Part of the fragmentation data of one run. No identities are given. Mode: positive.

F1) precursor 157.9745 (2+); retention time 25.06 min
mass;norm. int.
57.9351;71
93.9559;66
98.9753;300
116.9719;1000
116.9858;225
131.9954;94
134.9586;110
134.9964;124
152.9692;367
170.9797;57

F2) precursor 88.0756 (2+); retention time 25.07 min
mass;norm. int.
53.0389;9
60.0447;27
70.0652;334
71.0492;20
71.0685;17
72.9981;30
88.0757;1000

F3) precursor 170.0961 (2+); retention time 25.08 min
mass;norm. int.
92.0494;84
93.0573;70
111.0916;33
124.0871;28
152.0705;10
153.0698;5
170.0964;1000

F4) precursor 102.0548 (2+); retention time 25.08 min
mass;norm. int.
56.0498;1000
57.0702;121
58.0735;123
60.0446;157
60.0810;162
74.0600;74
84.0444;317
84.0808;31
85.0284;36
102.0549;256

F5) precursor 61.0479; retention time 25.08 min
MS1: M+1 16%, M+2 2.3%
mass;norm. int.
61.0417;175
61.0480;1000

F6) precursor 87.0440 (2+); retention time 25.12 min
mass;norm. int.
53.0389;19
58.0653;12
59.0494;161
59.0606;56
69.0335;59
70.0652;1000
87.0441;749

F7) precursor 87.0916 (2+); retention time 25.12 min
mass;norm. int.
53.0389;16
58.0654;7
59.0494;73
59.0606;42
69.0335;17
70.0652;595
87.0917;1000

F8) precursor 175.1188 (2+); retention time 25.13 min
mass;norm. int.
60.0559;730
70.0652;1000
88.0215;411
112.0869;99
116.0706;830
130.0322;368
130.0975;329
151.9853;101
158.0925;217
175.1189;765

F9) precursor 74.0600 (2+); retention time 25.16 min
mass;norm. int.
56.0498;164
57.0338;238
74.0600;1000

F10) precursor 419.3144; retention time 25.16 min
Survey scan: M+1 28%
mass;norm. int.
57.0702;485
71.0856;1000
85.1012;500
149.0233;905

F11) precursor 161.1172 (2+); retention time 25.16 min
mass;norm. int.
57.0701;166
72.0808;145
87.0440;1000
105.0700;313
119.0191;450
119.0857;317
119.9676;197
119.9712;125
133.0648;678
133.1013;197

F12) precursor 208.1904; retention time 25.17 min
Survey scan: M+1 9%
mass;norm. int.
59.9659;37
66.0509;35
84.0675;36
134.8659;45
165.1387;1000
166.0923;48
173.9297;44

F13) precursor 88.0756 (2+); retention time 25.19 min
mass;norm. int.
56.0498;10
60.0446;31
70.0652;337
71.0492;19
71.0685;18
72.9981;33
88.0757;1000

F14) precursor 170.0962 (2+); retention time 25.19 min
mass;norm. int.
92.0494;72
93.0573;84
111.0916;33
124.0871;19
145.9666;6
163.9772;13
170.0964;1000

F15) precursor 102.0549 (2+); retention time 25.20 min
mass;norm. int.
56.0498;1000
57.0702;116
58.0735;123
60.0446;183
60.0810;126
74.0600;81
84.0444;299
84.0808;34
85.0284;35
102.0549;220

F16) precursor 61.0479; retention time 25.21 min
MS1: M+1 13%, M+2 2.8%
mass;norm. int.
61.0417;173
61.0480;1000

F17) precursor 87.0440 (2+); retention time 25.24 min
mass;norm. int.
53.0389;15
58.0653;13
59.0494;99
59.0606;83
69.0336;34
70.0652;1000
87.0441;628

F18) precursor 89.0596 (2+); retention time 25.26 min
mass;norm. int.
51.3635;22
58.0290;57
65.1433;24
71.0685;34
72.0444;149
72.0808;102
79.4398;22
84.4842;23
85.0600;23
89.0597;1000

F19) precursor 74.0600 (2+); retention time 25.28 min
mass;norm. int.
56.0498;157
57.0338;232
74.0601;1000

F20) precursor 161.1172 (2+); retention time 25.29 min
mass;norm. int.
57.0702;194
72.0808;221
87.0441;1000
105.0699;257
118.9674;193
119.0189;317
119.0858;312
119.9674;301
133.0649;830
133.1013;274

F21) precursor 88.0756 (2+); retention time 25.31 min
mass;norm. int.
53.0389;5
56.0498;6
60.0446;29
70.0652;319
71.0492;25
71.0685;16
72.9981;46
88.0757;1000
91.6216;12

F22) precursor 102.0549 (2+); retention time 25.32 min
mass;norm. int.
56.0498;1000
57.0702;112
58.0654;34
58.0735;126
60.0446;169
60.0810;129
74.0600;82
84.0444;300
84.0808;34
102.0550;256

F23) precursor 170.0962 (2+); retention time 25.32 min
mass;norm. int.
70.0651;5
92.0495;86
93.0573;74
110.0682;8
111.0916;35
124.0871;23
170.0965;1000

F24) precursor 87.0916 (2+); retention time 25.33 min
mass;norm. int.
58.0654;10
59.0494;84
59.0606;51
65.8888;7
69.0335;14
70.0652;692
72.3053;7
87.0917;1000
98.5081;8
103.3282;7

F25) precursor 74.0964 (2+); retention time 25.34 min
mass;norm. int.
56.0498;33
57.0338;52
74.0964;1000

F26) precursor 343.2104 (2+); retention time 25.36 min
mass;norm. int.
57.0702;124
74.0600;27
86.0600;64
111.0077;51
139.0027;1000
157.0132;883
176.0917;35
221.1243;21
246.1196;49
263.1460;144

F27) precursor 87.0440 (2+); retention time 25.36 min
mass;norm. int.
53.0389;22
59.0494;127
59.0606;74
62.7049;12
63.0261;11
69.0335;62
70.0652;1000
78.0508;12
87.0441;732

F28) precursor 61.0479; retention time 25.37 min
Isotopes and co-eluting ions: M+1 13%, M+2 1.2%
mass;norm. int.
61.0417;175
61.0480;1000

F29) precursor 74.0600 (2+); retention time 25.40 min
mass;norm. int.
56.0498;180
57.0338;261
74.0601;1000

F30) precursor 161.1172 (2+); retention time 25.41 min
mass;norm. int.
57.0702;137
72.0809;136
87.0441;1000
105.0700;281
119.0190;352
119.0855;259
119.9675;133
133.0648;641
133.1013;212
137.0293;159

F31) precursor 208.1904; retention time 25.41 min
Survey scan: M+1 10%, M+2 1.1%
mass;norm. int.
68.9920;51
123.8919;52
165.1385;1000

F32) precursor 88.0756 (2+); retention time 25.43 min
mass;norm. int.
53.0389;6
56.0497;12
60.0446;36
70.0652;354
71.0492;18
71.0685;17
72.9980;36
88.0757;1000

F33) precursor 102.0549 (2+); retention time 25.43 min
mass;norm. int.
56.0498;1000
57.0701;144
58.0654;34
58.0735;122
60.0446;169
60.0810;149
74.0600;72
84.0444;288
85.0284;46
102.0549;200

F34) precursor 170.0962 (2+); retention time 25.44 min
mass;norm. int.
70.0652;9
92.0494;79
93.0573;74
110.0679;9
111.0916;43
124.0063;9
124.0871;20
163.9773;6
170.0964;1000

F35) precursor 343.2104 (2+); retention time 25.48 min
mass;norm. int.
57.0702;144
74.0600;121
86.0600;205
111.0077;64
139.0026;1000
157.0132;941
176.0916;89
221.1241;102
246.1192;156
263.1458;503

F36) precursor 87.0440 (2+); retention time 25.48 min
mass;norm. int.
53.0389;29
58.0653;15
59.0494;108
59.0606;65
69.0335;39
70.0652;1000
87.0440;624

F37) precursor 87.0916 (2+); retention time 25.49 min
mass;norm. int.
53.0025;7
53.0389;18
59.0494;70
59.0607;42
69.0335;26
70.0652;669
87.0917;1000

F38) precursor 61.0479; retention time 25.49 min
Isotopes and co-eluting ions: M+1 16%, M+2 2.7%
mass;norm. int.
61.0416;172
61.0480;1000

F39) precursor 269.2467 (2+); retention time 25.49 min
mass;norm. int.
57.0702;243
69.0699;228
81.0699;134
83.0855;211
95.0855;177
97.1012;181
111.0076;187
135.1169;131
139.0026;1000
157.0132;346

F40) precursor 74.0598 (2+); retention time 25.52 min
mass;norm. int.
56.0498;152
57.0338;227
74.0600;1000

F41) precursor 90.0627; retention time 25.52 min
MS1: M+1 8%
mass;norm. int.
55.0545;226
72.0444;448
72.0808;1000
73.0648;100
90.0631;505

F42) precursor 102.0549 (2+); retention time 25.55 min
mass;norm. int.
56.0498;1000
57.0702;128
58.0735;138
60.0446;166
60.0810;118
74.0601;80
84.0444;312
84.0807;44
85.0284;44
102.0550;250

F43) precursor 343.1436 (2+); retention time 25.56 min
mass;norm. int.
57.0702;159
74.0600;244
86.0600;385
98.0600;128
139.0026;1000
157.0132;906
176.0917;227
221.1243;196
246.1193;275
263.1458;983

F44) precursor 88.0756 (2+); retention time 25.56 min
mass;norm. int.
53.0389;10
56.0498;12
60.0446;24
70.0652;313
71.0492;21
71.0685;12
72.9980;31
88.0757;1000
91.6211;9

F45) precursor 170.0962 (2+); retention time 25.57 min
mass;norm. int.
92.0495;76
93.0573;82
111.0917;39
124.0062;10
124.0875;17
145.9667;10
153.0698;5
163.9774;8
170.0965;1000

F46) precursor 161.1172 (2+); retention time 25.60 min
mass;norm. int.
72.0808;267
87.0441;1000
91.6218;240
105.0699;360
118.9675;105
119.0189;349
119.0856;234
119.9674;100
133.0649;797
133.1012;238

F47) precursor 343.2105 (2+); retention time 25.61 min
mass;norm. int.
57.0702;105
74.0600;227
86.0600;422
98.0600;136
139.0026;669
157.0132;640
176.0917;206
221.1242;219
246.1193;303
263.1458;1000

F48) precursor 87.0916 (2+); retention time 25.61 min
mass;norm. int.
53.0389;9
58.0653;7
59.0494;62
59.0606;48
69.0336;22
70.0652;635
87.0917;1000

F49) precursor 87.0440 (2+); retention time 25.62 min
mass;norm. int.
53.0389;15
59.0494;92
59.0606;77
69.0336;38
70.0652;1000
87.0441;620

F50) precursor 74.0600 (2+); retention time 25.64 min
mass;norm. int.
56.0498;170
57.0338;266
74.0601;1000

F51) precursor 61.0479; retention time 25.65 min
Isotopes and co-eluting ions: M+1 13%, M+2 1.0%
mass;norm. int.
61.0417;176
61.0480;1000

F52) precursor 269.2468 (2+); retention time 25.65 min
mass;norm. int.
57.0702;239
69.0700;247
81.0699;141
83.0855;216
95.0855;152
97.1012;161
111.0077;195
121.1012;138
139.0026;1000
157.0132;380

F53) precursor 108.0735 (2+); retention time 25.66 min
mass;norm. int.
80.0495;378
80.0576;83
81.0447;454
90.0631;1000
91.6221;80
96.3302;66
101.3866;80
105.0452;68
106.1827;78
123.0903;98

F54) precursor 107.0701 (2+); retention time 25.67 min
mass;norm. int.
63.0442;51
73.8691;28
74.5900;27
79.0541;50
89.0597;1000
91.0542;32
92.6697;30
112.9364;31
114.8140;27
117.2220;27

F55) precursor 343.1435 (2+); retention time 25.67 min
mass;norm. int.
74.0600;173
86.0600;339
98.0600;96
139.0026;255
157.0131;348
158.0811;85
176.0917;254
221.1243;122
246.1193;183
263.1458;1000

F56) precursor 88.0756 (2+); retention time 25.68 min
mass;norm. int.
53.0389;12
56.0498;13
60.0447;32
70.0652;294
71.0492;22
71.0685;16
72.9981;37
88.0757;1000

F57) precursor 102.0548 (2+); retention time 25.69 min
mass;norm. int.
56.0498;1000
57.0702;154
58.0735;122
60.0446;179
60.0810;125
74.0601;68
74.0964;46
84.0444;309
85.0284;39
102.0550;223

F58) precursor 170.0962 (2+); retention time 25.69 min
mass;norm. int.
92.0495;83
93.0573;74
111.0917;43
124.0064;24
124.0872;23
145.9667;5
163.9771;10
170.0964;1000

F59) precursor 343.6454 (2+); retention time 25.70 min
mass;norm. int.
74.0600;204
86.0600;374
98.0600;103
139.0027;221
157.0132;299
176.0918;265
221.1243;111
246.1194;169
263.1459;1000
264.1501;135

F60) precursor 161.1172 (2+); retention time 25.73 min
mass;norm. int.
57.0702;143
72.0808;154
87.0441;1000
105.0699;267
119.0191;350
119.0856;289
119.9676;77
133.0648;802
133.1013;150
137.0297;165

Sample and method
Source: Mus musculus
Mass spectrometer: Thermo Exactive Plus Orbitrap
Time: 9 h
Method: HILIC, positive mode
Material: bone marrow-derived macrophages
Treatment: LPS
Genotype: wild type
Sample: chromatography: HILIC; XBridge BEH Amide (150 x 2.1mm, 2.5um)
Data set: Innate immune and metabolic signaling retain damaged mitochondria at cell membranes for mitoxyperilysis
